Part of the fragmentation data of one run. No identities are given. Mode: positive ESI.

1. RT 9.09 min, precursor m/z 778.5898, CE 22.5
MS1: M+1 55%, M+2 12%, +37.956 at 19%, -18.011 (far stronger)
65.9502 (2), 74.0965 (1), 95.0856 (1), 116.1434 (100), 184.0733 (14), 185.0766 (4), 186.0780 (3), 340.2852 (2), 593.5504 (45)

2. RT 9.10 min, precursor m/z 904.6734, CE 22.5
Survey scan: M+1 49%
75.9894 (12), 87.0391 (12), 184.0738 (66), 250.2523 (100), 264.2682 (51), 268.2639 (13), 491.1308 (12), 544.5406 (17), 562.5521 (88), 868.1189 (14)

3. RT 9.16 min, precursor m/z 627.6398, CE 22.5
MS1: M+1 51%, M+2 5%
88.1121 (100)

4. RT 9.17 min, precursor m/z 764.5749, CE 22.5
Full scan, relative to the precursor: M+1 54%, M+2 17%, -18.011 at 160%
60.0809 (2), 102.1277 (100), 184.0733 (43), 185.0769 (9), 186.0778 (4)

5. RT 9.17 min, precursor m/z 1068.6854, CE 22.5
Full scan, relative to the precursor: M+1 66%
252.2677 (9), 264.2685 (94), 282.2791 (8), 616.6027 (30), 628.6000 (100), 630.6161 (20), 646.6130 (80), 902.7925 (6), 946.4607 (5), 970.7112 (17)

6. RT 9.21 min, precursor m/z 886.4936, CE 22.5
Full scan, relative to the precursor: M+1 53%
105.1057 (2), 152.0424 (3), 171.1430 (3), 342.7426 (2), 361.0629 (3), 401.4035 (3), 788.5162 (100), 789.5039 (4)

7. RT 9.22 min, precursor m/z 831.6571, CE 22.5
88.1121 (31), 184.0745 (16), 503.2943 (4), 513.3077 (4), 515.7927 (4), 579.0911 (4), 580.5978 (4), 603.5340 (100), 679.1067 (4), 754.9887 (4)

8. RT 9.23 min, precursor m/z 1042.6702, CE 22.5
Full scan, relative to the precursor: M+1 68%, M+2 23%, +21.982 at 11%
252.2701 (6), 264.2681 (93), 282.2779 (8), 356.3535 (7), 590.5854 (30), 602.5875 (94), 604.6012 (8), 620.5977 (100), 782.6422 (5), 944.6979 (23)

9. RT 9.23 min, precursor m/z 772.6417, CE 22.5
95.0857 (1), 98.0963 (1), 184.0732 (100), 185.0767 (13), 196.0735 (1), 577.5190 (11), 603.5302 (2), 629.5480 (3), 630.5490 (3), 631.5554 (30)

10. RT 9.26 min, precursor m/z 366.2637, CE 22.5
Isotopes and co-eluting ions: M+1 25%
88.1121 (100), 91.2312 (3), 91.2375 (2)

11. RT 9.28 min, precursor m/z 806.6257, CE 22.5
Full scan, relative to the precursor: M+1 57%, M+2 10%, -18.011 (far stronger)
88.1120 (2), 109.1016 (2), 184.0733 (100), 520.3669 (2), 665.5467 (8), 762.5903 (2), 806.6376 (13)

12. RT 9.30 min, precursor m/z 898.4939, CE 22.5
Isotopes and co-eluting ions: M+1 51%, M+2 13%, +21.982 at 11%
79.9130 (3), 81.0871 (3), 88.9470 (3), 102.0349 (2), 119.8762 (2), 120.9177 (3), 426.6523 (3), 533.1218 (3), 795.6397 (3), 800.5183 (100)

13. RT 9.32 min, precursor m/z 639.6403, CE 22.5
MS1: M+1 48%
88.1121 (100)

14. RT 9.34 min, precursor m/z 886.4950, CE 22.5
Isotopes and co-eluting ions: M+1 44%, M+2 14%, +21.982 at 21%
69.0002 (1), 131.1094 (2), 162.8718 (1), 240.1518 (2), 573.2155 (2), 700.5866 (2), 788.5171 (100)

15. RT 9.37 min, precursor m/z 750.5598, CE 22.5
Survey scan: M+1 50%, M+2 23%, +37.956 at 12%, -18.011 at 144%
88.1120 (100), 184.0736 (6)

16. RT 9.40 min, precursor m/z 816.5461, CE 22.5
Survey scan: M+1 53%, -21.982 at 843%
120.9660 (18), 164.0083 (47), 184.0736 (24), 186.0780 (7), 341.3042 (6), 631.5672 (63), 653.5480 (14), 675.5319 (100), 773.5077 (41), 816.5477 (49)

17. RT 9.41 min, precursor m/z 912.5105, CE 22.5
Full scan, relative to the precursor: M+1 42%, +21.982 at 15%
133.0758 (2), 346.2372 (2), 407.3371 (2), 429.9557 (2), 814.5327 (100)

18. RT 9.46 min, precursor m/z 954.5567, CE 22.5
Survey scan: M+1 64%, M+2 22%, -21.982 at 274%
67.8908 (5), 86.0965 (9), 87.9884 (5), 99.8775 (5), 146.9818 (7), 366.0227 (6), 604.8786 (6), 651.5314 (42), 775.5173 (29), 834.5953 (100)

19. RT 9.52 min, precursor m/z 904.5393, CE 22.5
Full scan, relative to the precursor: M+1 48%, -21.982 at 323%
86.0964 (5), 142.0420 (4), 146.9815 (23), 182.1827 (3), 184.0736 (18), 601.5125 (28), 719.7949 (3), 725.5115 (39), 784.5827 (100), 904.5298 (4)

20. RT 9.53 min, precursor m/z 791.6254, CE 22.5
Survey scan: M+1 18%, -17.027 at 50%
86.0963 (2), 184.0733 (100), 185.0769 (32), 186.0777 (21), 187.0803 (3), 606.5543 (1), 791.6250 (9)

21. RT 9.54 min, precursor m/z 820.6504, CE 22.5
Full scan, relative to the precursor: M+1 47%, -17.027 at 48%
184.0732 (100), 300.0195 (3), 623.7602 (2), 651.3102 (3), 679.5606 (5), 701.9100 (2), 741.6553 (3), 762.5956 (21)

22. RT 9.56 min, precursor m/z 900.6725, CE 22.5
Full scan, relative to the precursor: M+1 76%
252.7842 (49), 264.2688 (100), 330.8333 (47), 338.0660 (45)

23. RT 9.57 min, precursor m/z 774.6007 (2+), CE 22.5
184.0733 (100), 196.0735 (6), 376.4552 (1), 726.5163 (2), 731.7242 (2), 774.6005 (23), 784.5860 (6), 785.5891 (8), 798.2442 (2), 1206.6919 (2)

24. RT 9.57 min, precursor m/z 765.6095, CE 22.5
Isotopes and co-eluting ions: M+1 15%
86.0964 (2), 102.1279 (2), 184.0733 (100), 185.0768 (35), 186.0777 (24), 187.0809 (3), 765.6091 (9)

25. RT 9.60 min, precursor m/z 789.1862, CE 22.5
86.0964 (2), 184.0732 (100), 185.0767 (4)

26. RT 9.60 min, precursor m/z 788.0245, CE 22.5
86.0963 (1), 184.0732 (100)

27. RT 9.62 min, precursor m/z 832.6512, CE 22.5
102.0863 (2), 184.0733 (100), 258.8029 (2), 570.5527 (2), 592.6976 (2), 788.6165 (22)

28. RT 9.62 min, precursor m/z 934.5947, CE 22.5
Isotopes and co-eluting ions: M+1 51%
85.8790 (5), 134.0553 (5), 146.9824 (24), 198.0745 (6), 608.2906 (7), 653.5526 (40), 695.2026 (6), 777.5331 (40), 836.6111 (100)

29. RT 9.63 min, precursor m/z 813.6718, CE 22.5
86.0963 (2), 184.0733 (100), 185.0768 (6), 186.0779 (2)

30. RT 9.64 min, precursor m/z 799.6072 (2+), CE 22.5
146.9821 (8), 184.0733 (100), 601.5762 (8), 605.5542 (4), 627.5323 (20), 751.5264 (25), 788.6145 (31), 789.6193 (6), 810.5978 (58), 811.6007 (15)

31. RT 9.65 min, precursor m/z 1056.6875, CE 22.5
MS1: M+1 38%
252.2703 (8), 264.2679 (67), 282.2798 (12), 454.6824 (7), 604.6046 (10), 616.6016 (100), 634.6132 (64), 958.7139 (12), 960.9824 (8), 977.7759 (10)

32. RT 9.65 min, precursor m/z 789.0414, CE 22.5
86.0964 (2), 184.0732 (100), 185.0767 (3)

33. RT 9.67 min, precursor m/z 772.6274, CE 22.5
95.0854 (4), 264.2684 (15), 341.3048 (18), 342.3082 (26), 343.3108 (12), 574.5556 (8), 592.5675 (4), 629.5492 (7), 630.5540 (18), 631.5569 (100)

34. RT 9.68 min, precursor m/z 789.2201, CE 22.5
86.0963 (2), 184.0733 (100), 185.0767 (5)

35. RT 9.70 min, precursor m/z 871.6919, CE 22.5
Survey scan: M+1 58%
102.1277 (100), 341.3064 (8), 629.5511 (61), 735.9597 (5)

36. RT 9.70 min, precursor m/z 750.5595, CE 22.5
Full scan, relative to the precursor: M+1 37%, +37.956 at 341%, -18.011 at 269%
88.1121 (100), 127.0181 (3), 184.0749 (4), 221.0236 (3), 237.0263 (3), 277.0103 (3), 319.0360 (3), 576.2360 (3), 723.2509 (3), 728.5935 (3)

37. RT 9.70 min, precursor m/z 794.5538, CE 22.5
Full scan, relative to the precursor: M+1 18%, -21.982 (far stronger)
120.9664 (31), 132.1388 (21), 164.0084 (67), 165.0133 (7), 184.0729 (9), 631.5576 (15), 651.5345 (7), 652.5292 (19), 653.5397 (100), 751.5159 (35)

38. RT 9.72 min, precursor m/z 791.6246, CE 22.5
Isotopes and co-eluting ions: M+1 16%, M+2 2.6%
86.0964 (2), 164.0083 (2), 184.0733 (100), 185.0768 (30), 186.0777 (18), 187.0807 (2), 651.5317 (3), 749.5027 (1), 791.6270 (8)

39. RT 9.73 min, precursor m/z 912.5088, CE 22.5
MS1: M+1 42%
118.1421 (1), 406.8643 (1), 635.5936 (1), 814.5316 (100)

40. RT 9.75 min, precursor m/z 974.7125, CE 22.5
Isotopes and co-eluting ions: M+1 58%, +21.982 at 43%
114.1370 (7), 250.2525 (44), 264.2684 (50), 268.2647 (9), 300.2216 (7), 602.5844 (26), 614.5871 (97), 632.5951 (100), 698.4493 (8), 956.6909 (9)

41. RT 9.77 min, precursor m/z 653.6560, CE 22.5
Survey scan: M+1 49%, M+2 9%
88.1121 (100), 91.2305 (1), 91.2369 (3), 264.2686 (1), 548.5392 (1)

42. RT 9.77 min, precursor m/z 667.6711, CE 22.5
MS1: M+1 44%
60.0811 (1), 102.1277 (100), 264.2690 (1)

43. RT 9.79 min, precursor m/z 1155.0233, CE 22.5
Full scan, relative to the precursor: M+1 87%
515.6243 (1), 588.5320 (100), 588.6691 (1), 589.4694 (9), 589.5365 (14), 590.5536 (1), 753.6804 (1), 806.1227 (1), 868.6093 (1), 883.8300 (1)

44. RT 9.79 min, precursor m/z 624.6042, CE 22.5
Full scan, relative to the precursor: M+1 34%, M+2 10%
59.0607 (100), 71.7536 (2), 88.1123 (6), 91.2303 (5), 91.2366 (15), 121.4219 (2), 137.3406 (2), 137.3506 (2), 263.6035 (2), 307.6496 (2)

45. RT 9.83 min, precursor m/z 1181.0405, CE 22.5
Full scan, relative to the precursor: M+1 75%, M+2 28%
88.0440 (2), 150.9126 (2), 172.0512 (2), 180.9783 (2), 475.3801 (2), 485.2998 (3), 588.5317 (100), 615.4938 (26), 684.3804 (2), 873.9961 (3)

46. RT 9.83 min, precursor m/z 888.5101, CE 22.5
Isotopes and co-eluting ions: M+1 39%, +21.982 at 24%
67.8929 (1), 88.0152 (2), 150.9544 (2), 170.0497 (1), 606.0577 (1), 617.6112 (1), 790.5325 (100)

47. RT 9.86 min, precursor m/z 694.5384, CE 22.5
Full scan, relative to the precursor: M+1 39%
88.1122 (2), 95.0857 (2), 102.1276 (12), 155.0111 (2), 162.1605 (2), 472.4460 (2), 579.5343 (100)

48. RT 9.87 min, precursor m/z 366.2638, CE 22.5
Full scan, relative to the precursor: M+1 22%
88.1121 (100), 91.2327 (5)

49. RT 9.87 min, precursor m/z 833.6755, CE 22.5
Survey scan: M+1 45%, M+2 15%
88.1120 (36), 184.0732 (27), 204.0296 (2), 388.2744 (3), 582.4601 (3), 605.5502 (100), 817.4219 (3)

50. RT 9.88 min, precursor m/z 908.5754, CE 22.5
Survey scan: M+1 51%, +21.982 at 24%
99.0965 (8), 146.9821 (9), 223.8709 (8), 343.0308 (8), 386.9211 (10), 627.5336 (38), 700.5005 (9), 751.5187 (49), 810.5966 (100)

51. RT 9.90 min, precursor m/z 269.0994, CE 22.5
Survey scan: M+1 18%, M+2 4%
107.0706 (2), 116.1435 (2), 131.1541 (2), 149.0227 (2), 192.9739 (2), 251.1997 (2), 269.0992 (100)

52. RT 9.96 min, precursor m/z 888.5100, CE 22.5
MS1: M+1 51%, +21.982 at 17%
67.0383 (2), 87.9576 (3), 100.9246 (3), 790.5330 (100), 803.0566 (3)

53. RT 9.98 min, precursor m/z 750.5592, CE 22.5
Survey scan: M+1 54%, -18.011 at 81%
88.1120 (100), 230.1680 (2), 407.5017 (2), 709.7230 (2)

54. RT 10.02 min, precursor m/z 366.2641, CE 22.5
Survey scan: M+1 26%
88.1121 (100), 91.2316 (3), 91.2380 (2)

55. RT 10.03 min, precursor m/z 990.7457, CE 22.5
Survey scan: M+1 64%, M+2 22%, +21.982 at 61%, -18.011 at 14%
88.0213 (6), 252.2684 (22), 264.2684 (100), 282.2794 (11), 618.6190 (21), 630.6174 (90), 632.6270 (10), 648.6271 (85), 666.6346 (8), 972.7239 (9)

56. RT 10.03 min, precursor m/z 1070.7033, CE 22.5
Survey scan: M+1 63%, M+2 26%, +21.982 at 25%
252.2690 (9), 264.2681 (92), 282.2789 (6), 506.5516 (5), 618.6158 (22), 630.6180 (100), 632.6252 (6), 648.6276 (86), 972.7235 (22), 1016.9361 (6)

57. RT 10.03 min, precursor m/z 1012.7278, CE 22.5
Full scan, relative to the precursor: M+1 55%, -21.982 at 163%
116.0725 (2), 171.0891 (2), 188.9058 (3), 370.7781 (3), 602.9984 (3), 816.5505 (5), 996.5394 (3), 1012.7289 (100)

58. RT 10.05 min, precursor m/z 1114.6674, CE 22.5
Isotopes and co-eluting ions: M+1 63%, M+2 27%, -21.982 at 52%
396.8912 (4), 533.1525 (4), 1114.6614 (100)

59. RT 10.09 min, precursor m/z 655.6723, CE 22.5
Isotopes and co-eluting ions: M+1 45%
88.1121 (100)

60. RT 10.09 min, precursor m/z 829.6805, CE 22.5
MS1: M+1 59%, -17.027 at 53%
184.0733 (100), 185.0765 (4)

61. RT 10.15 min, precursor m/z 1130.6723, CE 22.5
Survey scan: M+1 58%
298.8747 (2), 300.7808 (2), 335.8878 (2), 380.2232 (3), 1010.7113 (100), 1024.3356 (3), 1035.5619 (3)

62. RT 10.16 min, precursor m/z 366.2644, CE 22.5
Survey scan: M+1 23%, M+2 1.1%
88.1121 (100), 91.2327 (2)

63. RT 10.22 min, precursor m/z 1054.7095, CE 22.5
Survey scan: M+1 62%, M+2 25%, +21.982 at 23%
225.9350 (6), 264.2684 (100), 282.2793 (9), 357.1573 (7), 404.0901 (7), 409.1443 (6), 614.6204 (22), 632.6349 (72), 956.7381 (13), 1040.1700 (7)

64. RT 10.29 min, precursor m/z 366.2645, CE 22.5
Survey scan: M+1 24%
88.1121 (100), 91.2333 (2)

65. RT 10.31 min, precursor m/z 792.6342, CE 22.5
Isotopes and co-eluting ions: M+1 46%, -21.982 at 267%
67.0859 (2), 88.0654 (3), 88.0706 (4), 88.1119 (4), 184.0727 (3), 445.2959 (2), 609.7240 (3), 681.5020 (2), 772.1183 (3), 792.6335 (100)

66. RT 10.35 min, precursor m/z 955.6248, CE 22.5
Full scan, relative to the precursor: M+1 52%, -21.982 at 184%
86.0966 (6), 127.0683 (4), 150.8294 (4), 183.9536 (4), 264.2698 (6), 265.2704 (5), 652.6027 (31), 776.5933 (62), 835.6638 (100), 856.1231 (5)

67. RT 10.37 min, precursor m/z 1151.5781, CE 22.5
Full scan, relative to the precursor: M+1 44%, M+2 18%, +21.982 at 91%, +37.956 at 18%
100.1141 (5), 333.0627 (6), 384.2449 (6), 452.4050 (6), 503.3348 (6), 503.7341 (5), 776.5878 (36), 835.6626 (100), 955.6099 (25)

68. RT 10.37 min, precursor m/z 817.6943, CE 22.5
86.0963 (2), 184.0733 (100), 185.0767 (15), 186.0776 (3)

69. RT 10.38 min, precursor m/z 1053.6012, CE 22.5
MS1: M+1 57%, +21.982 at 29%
76.1070 (4), 111.0482 (3), 184.0731 (6), 652.6032 (29), 776.5906 (64), 791.6750 (5), 835.6662 (100), 836.6699 (4), 921.0652 (5), 955.6225 (7)

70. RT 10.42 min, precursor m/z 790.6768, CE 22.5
86.0964 (2), 184.0733 (100), 185.0768 (6), 186.0777 (4)

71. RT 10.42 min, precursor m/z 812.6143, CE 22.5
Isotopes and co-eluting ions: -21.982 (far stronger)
86.0964 (3), 146.9821 (5), 184.0733 (100), 607.5639 (3), 629.5515 (3), 752.5771 (1), 753.5420 (4), 812.6125 (5)

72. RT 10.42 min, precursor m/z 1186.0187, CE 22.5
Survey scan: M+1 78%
571.3012 (1), 591.4962 (42), 617.5109 (100), 900.9674 (1), 1040.3536 (1), 1071.1431 (1)

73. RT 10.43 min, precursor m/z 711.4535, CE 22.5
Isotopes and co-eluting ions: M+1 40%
51.0663 (1), 74.0998 (2), 113.8831 (2), 124.9378 (3), 142.9481 (100), 591.4964 (3)

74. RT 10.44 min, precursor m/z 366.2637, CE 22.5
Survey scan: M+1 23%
88.1121 (100)

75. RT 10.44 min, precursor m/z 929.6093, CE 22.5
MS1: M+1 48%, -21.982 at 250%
86.0964 (11), 184.0735 (15), 264.2675 (22), 265.2736 (11), 299.7626 (7), 379.7133 (7), 558.1573 (7), 626.5857 (63), 750.5765 (100), 809.6506 (100)

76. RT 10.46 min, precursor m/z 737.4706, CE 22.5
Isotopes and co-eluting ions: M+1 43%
83.9966 (1), 88.1127 (2), 92.0411 (2), 105.9612 (2), 124.9373 (3), 142.9481 (100), 424.9549 (2), 617.5098 (10)

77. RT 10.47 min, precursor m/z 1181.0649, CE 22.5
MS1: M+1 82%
117.8547 (6), 286.2837 (6), 313.2735 (100), 322.3526 (7), 339.2882 (58), 436.1249 (6), 551.5024 (30), 577.5208 (91), 743.0819 (7), 1111.3688 (9)

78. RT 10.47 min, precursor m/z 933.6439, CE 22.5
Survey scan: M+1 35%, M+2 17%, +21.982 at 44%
184.0733 (21), 428.9681 (17), 652.6058 (18), 776.5947 (100), 781.2975 (16), 835.6643 (73)

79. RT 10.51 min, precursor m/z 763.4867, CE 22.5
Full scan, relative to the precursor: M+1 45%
66.9503 (2), 86.9970 (2), 88.1129 (3), 97.9929 (2), 142.9481 (100), 160.9631 (2), 184.0736 (35), 314.1461 (2), 394.0059 (2), 643.5272 (13)

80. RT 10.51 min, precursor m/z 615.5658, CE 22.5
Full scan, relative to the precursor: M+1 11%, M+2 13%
313.2732 (18), 314.2770 (42), 315.2799 (43), 316.2822 (12), 339.2891 (11), 340.2931 (28), 341.2957 (45), 342.2974 (22), 579.5277 (12), 580.5289 (100)

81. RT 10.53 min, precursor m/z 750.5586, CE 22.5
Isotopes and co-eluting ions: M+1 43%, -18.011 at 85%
56.0129 (2), 88.1121 (100), 94.9863 (2), 150.9377 (2), 171.0937 (2), 258.0447 (3), 269.7066 (3), 463.1838 (3), 487.0656 (2), 565.1987 (3)

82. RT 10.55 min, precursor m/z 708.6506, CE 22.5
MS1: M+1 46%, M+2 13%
88.1121 (100), 114.0662 (24), 223.8210 (2), 267.7446 (1), 348.0146 (1), 358.4254 (2), 409.8600 (2), 471.5433 (2)

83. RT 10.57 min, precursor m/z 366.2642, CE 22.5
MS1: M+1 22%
88.1121 (100), 91.2350 (1)

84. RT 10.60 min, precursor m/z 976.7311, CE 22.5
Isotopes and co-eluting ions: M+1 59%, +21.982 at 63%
87.9921 (5), 250.2529 (5), 252.2688 (22), 264.2685 (100), 370.3678 (8), 604.6019 (29), 616.6044 (86), 618.6183 (6), 634.6133 (72), 958.7129 (18)

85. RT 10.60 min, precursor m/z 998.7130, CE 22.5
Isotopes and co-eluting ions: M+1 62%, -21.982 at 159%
110.9625 (2), 110.9697 (4), 303.7357 (2), 467.0331 (2), 470.7290 (2), 475.0105 (2), 506.4675 (2), 949.1518 (2), 998.7114 (100)

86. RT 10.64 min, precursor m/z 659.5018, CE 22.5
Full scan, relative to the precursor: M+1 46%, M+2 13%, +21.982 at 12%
238.8256 (89), 296.7769 (87), 300.7736 (86), 659.5095 (100)

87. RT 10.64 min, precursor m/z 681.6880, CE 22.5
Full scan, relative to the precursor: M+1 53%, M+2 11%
60.0811 (1), 88.1121 (100)

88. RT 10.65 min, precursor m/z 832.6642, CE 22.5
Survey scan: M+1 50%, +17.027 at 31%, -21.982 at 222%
106.8871 (1), 111.1193 (1), 184.0734 (3), 264.9822 (1), 463.0822 (1), 640.9670 (1), 665.1677 (1), 742.5110 (2), 760.0784 (1), 832.6638 (100)

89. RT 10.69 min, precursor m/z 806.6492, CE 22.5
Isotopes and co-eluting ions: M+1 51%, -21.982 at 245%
88.1122 (1), 102.1274 (1), 174.1611 (1), 184.0740 (1), 215.2703 (1), 387.8641 (1), 551.6984 (1), 573.6457 (1), 650.6000 (1), 806.6477 (100)

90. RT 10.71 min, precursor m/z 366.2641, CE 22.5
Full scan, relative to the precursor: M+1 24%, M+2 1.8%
88.1121 (100), 91.2319 (1)

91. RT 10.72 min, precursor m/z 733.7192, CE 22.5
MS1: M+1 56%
88.1121 (100), 184.0730 (9), 262.2526 (1)

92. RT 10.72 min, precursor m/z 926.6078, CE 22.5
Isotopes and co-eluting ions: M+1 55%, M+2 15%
67.0652 (2), 185.1131 (2), 191.0181 (2), 263.8893 (2), 340.7263 (2), 439.0873 (2), 495.1091 (2), 806.6470 (100)

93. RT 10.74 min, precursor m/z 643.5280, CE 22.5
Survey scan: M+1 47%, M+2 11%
64.7294 (3), 71.5031 (4), 80.7238 (3), 91.2303 (6), 91.2364 (26), 167.7618 (3), 185.5674 (3), 408.0809 (3), 409.2992 (4), 643.5208 (100)

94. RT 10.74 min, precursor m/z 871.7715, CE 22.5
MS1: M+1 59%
65.0679 (3), 88.1122 (100), 97.0785 (2), 264.2696 (6), 332.2711 (3), 549.5134 (3), 604.6048 (4), 766.6517 (6)

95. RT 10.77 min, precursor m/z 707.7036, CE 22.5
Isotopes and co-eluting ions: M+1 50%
88.1121 (100), 262.2523 (2)

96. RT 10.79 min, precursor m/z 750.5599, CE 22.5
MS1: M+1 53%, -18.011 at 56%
88.1121 (100), 102.1276 (3), 140.8832 (2), 217.8412 (2), 379.3768 (3), 380.2117 (2), 409.4058 (2), 533.8164 (3), 609.4707 (2), 619.7422 (3)

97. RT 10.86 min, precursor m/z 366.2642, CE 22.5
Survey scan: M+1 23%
88.1121 (100), 91.2330 (3)

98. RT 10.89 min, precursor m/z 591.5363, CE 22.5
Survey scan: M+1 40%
50.8693 (12), 90.5925 (13), 91.2315 (78), 91.2381 (58), 102.6407 (12), 127.8245 (11), 162.7773 (12), 175.4156 (12), 478.4837 (13), 591.5355 (100)

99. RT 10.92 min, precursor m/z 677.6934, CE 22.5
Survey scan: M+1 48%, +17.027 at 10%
166.1233 (4), 184.1330 (7), 184.2208 (3), 270.3168 (6), 407.3987 (5), 408.3818 (5), 435.4320 (4), 526.9130 (3), 656.6099 (4), 677.6915 (100)

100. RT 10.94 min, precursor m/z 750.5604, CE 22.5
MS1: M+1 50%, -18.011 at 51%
88.1121 (100), 102.1277 (3), 210.8284 (2), 371.0091 (2), 391.2313 (2), 447.2308 (3), 511.5000 (2), 523.6455 (3), 596.4835 (2)

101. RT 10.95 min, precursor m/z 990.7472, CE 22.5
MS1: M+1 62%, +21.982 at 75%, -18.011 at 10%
252.2693 (9), 264.2685 (100), 282.2782 (5), 342.2458 (5), 384.3832 (6), 395.7343 (5), 618.6142 (23), 630.6190 (91), 648.6288 (76), 972.7230 (14)

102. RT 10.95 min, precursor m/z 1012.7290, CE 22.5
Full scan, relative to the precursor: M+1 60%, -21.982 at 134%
88.0626 (1), 136.9561 (1), 148.8695 (1), 337.4200 (1), 412.6865 (1), 432.0417 (2), 861.8518 (2), 923.1747 (2), 950.2192 (2), 1012.7266 (100)

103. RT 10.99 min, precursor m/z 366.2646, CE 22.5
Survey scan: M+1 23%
88.1121 (100)

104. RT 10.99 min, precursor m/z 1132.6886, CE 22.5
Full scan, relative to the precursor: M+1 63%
98.9240 (2), 128.9853 (2), 182.0873 (2), 409.3287 (3), 585.7673 (3), 1012.7266 (100)

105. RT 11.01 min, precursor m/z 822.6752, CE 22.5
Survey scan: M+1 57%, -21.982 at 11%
77.1106 (2), 88.1122 (3), 157.8833 (1), 184.0734 (100), 323.8886 (2), 365.1232 (2), 409.7043 (2), 822.6685 (10)

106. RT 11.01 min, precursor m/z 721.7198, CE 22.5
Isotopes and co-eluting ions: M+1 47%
88.1121 (100), 100.0125 (1), 102.1279 (2), 148.8111 (2)

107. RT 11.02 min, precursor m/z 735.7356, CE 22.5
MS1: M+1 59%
75.9970 (1), 88.1120 (12), 102.1277 (100), 184.0731 (6)

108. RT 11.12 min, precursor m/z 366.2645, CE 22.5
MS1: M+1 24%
88.1121 (100), 91.2358 (2)

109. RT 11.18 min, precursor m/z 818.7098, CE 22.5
184.0733 (100), 185.0768 (18), 186.0779 (8)

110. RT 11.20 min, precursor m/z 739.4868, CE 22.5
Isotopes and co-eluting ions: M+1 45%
78.0690 (1), 100.8517 (1), 124.9376 (1), 142.9480 (100), 410.0832 (1), 441.0840 (1), 482.9459 (1), 619.5255 (5), 646.5275 (1)

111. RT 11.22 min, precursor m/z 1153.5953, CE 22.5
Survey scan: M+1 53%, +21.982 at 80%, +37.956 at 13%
719.8845 (5), 778.6014 (24), 837.6812 (100), 921.0396 (6), 957.6263 (25)

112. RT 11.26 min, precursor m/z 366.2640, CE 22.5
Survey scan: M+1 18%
88.1121 (100), 91.2314 (3), 91.2378 (2)

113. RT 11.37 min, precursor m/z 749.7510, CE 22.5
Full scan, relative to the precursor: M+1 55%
60.0811 (2), 88.1122 (5), 102.1277 (100)

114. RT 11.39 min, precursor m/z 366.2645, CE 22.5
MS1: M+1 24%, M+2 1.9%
88.1121 (100), 91.2333 (2)

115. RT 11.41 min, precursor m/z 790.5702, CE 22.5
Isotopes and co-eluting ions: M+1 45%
88.1124 (6), 142.9481 (100), 184.0740 (9), 398.8318 (11), 496.8096 (10), 578.9690 (5), 662.8641 (6), 670.6097 (77), 728.6672 (5), 780.6928 (6)

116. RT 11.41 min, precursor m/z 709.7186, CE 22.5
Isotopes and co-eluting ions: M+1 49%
88.1121 (100), 264.2691 (2)

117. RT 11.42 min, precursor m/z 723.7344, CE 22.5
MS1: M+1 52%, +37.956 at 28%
88.1120 (1), 102.1277 (100)

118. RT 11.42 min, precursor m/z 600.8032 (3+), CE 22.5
284.8909 (4), 382.8685 (4), 386.8367 (19), 404.8482 (100), 418.5732 (4), 445.0988 (3), 502.8231 (11), 587.4650 (3), 770.0718 (4), 1801.0865 (5)

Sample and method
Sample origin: Homo sapiens
Instrument: Thermo Q Exactive Orbitrap
Run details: treatment: desaturase inhibitor; method: Reversed phase; Acquity CSH C18 (100 x 2.1mm, 1.7um); time: 24 h; strain: HepG2; material: HepG2 cells; variable: SDC_i
Dataset: Monophasic lipidomics extraction in cancer cell line
